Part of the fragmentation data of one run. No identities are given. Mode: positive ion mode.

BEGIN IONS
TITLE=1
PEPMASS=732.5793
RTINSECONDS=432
124.9718 19
144.0748 22
184.0520 805
185.0549 62
186.0549 24
236.1340 69
446.3435 31
474.3750 112
475.3810 32
476.3323 22
494.3473 54
495.3487 30
522.3729 48
730.5476 64
732.5803 999
END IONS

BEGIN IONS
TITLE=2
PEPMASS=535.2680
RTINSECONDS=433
73.0112 10
223.0458 30
225.0257 18
266.9805 15
267.9860 8
284.9955 29
285.9962 8
299.0475 17
300.0530 8
355.0630 58
356.0639 16
357.0586 8
406.2078 9
433.1954 11
434.2404 22
435.2488 68
436.2539 22
447.2136 61
448.2169 18
461.2283 16
463.2799 10
492.2478 8
506.2280 33
507.2722 116
508.2736 43
517.2504 8
533.2480 17
535.2684 999
END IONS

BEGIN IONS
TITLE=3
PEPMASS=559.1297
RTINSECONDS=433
157.0771 18
225.0231 42
285.9955 18
329.1001 18
341.1657 24
356.0577 24
357.0617 21
357.6511 21
358.1568 34
549.2447 24
557.2549 34
559.1281 999
END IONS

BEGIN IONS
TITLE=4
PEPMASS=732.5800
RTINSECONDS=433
124.9711 19
184.0518 779
185.0551 59
236.1317 80
237.1343 22
446.3442 36
456.3641 22
474.3764 106
475.3803 24
476.3333 17
494.3437 57
495.3497 19
522.3785 18
730.5540 75
732.5797 999
END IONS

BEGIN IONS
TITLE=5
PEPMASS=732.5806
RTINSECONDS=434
144.0786 18
184.0518 854
185.0528 43
186.0563 21
236.1310 78
446.3456 47
447.3467 22
474.3745 132
475.3781 40
494.3446 98
495.3451 22
522.3760 36
730.5491 65
732.5789 999
END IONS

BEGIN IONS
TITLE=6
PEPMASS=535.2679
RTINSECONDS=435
223.0462 38
224.0503 9
225.0255 37
262.2363 11
266.9866 18
281.0345 18
282.2655 11
284.9953 48
285.9984 12
299.0480 48
341.1676 9
355.0600 78
356.0584 26
433.1945 11
434.1997 10
434.2414 16
435.2519 65
436.2487 25
447.2148 48
448.2132 18
448.2507 13
461.2283 12
463.2859 11
506.2304 24
507.2705 103
508.2725 65
533.2554 23
535.2680 999
END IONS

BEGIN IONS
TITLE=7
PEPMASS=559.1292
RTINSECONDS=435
168.1309 24
184.0636 31
225.0436 53
355.0646 28
357.6582 23
358.1689 36
557.2446 43
559.1287 999
END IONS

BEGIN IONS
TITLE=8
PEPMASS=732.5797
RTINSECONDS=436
184.0519 782
185.0546 61
236.1334 79
446.3417 35
456.3658 27
474.3759 106
475.3777 52
494.3434 49
522.3762 38
730.5500 59
732.5797 999
END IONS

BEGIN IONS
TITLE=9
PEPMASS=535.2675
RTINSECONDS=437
195.0222 13
223.0439 53
225.0253 34
266.9862 20
281.0366 36
282.2641 13
284.9974 60
299.0460 68
300.0569 23
341.1828 16
355.0624 63
356.0605 15
371.0909 22
434.2372 13
435.2456 41
436.2466 23
447.2117 42
461.2289 15
507.2738 74
508.2718 23
518.2842 16
520.2379 17
533.2572 65
535.2669 999
END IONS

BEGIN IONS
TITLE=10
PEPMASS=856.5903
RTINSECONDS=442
86.0629 30
146.9557 56
184.0516 999
185.0559 41
313.2639 52
599.5056 72
671.5041 141
672.5026 54
795.4958 68
796.5048 31
802.5434 21
854.5730 75
856.5847 116
END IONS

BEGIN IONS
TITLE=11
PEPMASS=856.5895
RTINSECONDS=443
86.0621 27
146.9559 94
184.0515 999
185.0551 38
313.2617 63
599.5027 127
600.5079 38
671.5013 143
672.5084 61
673.5060 22
795.4974 99
796.4985 43
802.5369 29
853.4867 28
854.4885 24
854.5697 141
856.5923 113
END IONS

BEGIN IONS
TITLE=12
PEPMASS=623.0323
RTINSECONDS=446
289.9290 60
331.9436 89
351.9515 70
393.9644 184
413.9706 119
415.9647 109
455.9833 144
457.9779 44
475.9884 185
477.9845 329
535.2668 186
536.2708 57
540.0038 854
541.0061 84
558.0154 267
621.3076 105
623.0310 999
END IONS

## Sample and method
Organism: Cyanobacteria
MS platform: maXis
Method: C18 reversed phase, ESI, maXis Q-TOF
Data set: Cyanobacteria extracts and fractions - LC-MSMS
